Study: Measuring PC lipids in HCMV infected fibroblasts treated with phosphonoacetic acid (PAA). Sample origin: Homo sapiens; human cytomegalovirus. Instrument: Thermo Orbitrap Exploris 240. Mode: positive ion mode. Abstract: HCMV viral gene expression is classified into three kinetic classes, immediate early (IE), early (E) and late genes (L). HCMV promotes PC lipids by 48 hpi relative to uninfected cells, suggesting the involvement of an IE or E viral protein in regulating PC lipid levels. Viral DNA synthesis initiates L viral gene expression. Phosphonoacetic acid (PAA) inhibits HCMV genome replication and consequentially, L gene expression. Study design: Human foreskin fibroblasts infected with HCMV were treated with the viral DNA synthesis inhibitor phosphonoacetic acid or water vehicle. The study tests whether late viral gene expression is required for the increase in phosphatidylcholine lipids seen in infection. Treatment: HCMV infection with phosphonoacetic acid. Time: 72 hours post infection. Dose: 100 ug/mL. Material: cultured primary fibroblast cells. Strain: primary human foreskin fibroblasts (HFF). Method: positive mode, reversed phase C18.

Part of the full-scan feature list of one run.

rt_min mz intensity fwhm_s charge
12.63 467.3825 6.8e4 19 -
12.64 488.8723 1.3e5 21 -
12.64 790.5593 1.1e5 35 -
12.64 626.2819 1.0e5 12 -
12.64 520.4356 7.6e4 14 -
12.64 512.4158 6.6e4 16 -
12.66 933.7879 1.4e5 18 -
12.66 778.5896 1.3e5 15 -
12.66 447.3467 1.1e5 9 -
12.66 750.7120 8.2e4 5 -
12.66 612.1824 7.1e4 18 -
12.67 708.6648 1.8e5 6 -
12.67 244.2273 7.6e4 8 -
12.67 753.5677 7.4e4 6 -
12.67 908.2598 7.3e4 6 -
12.67 468.3889 6.8e4 21 -
12.69 1010.9113 1.1e5 10 -
12.69 685.4353 9.1e4 12 -
12.69 266.2227 7.8e4 9 -
12.71 726.7121 8.3e5 5 1
12.71 925.7613 5.6e5 6 1
12.71 954.8484 5.1e5 12 1
12.71 932.8524 5.1e5 11 -
12.71 788.7279 4.9e5 7 1
12.71 830.7752 2.9e5 7 -
12.71 831.7784 2.8e5 5 -
12.71 802.7434 2.5e5 6 1
12.71 1869.5022 2.2e5 4 1
12.71 1038.9424 2.1e5 10 1
12.71 996.8944 1.9e5 10 1
12.71 816.7587 1.7e5 7 1
12.71 1024.9259 1.3e5 25 1
12.71 959.8038 1.2e5 5 -
12.71 251.1642 9.1e4 18 -
12.71 236.1726 6.2e4 10 -
12.72 1328.2211 9.4e5 4 1
12.72 740.7235 6.4e5 9 1
12.72 1306.2390 4.7e5 5 -
12.72 1065.8826 3.8e5 5 1
12.72 691.5788 3.2e5 5 1
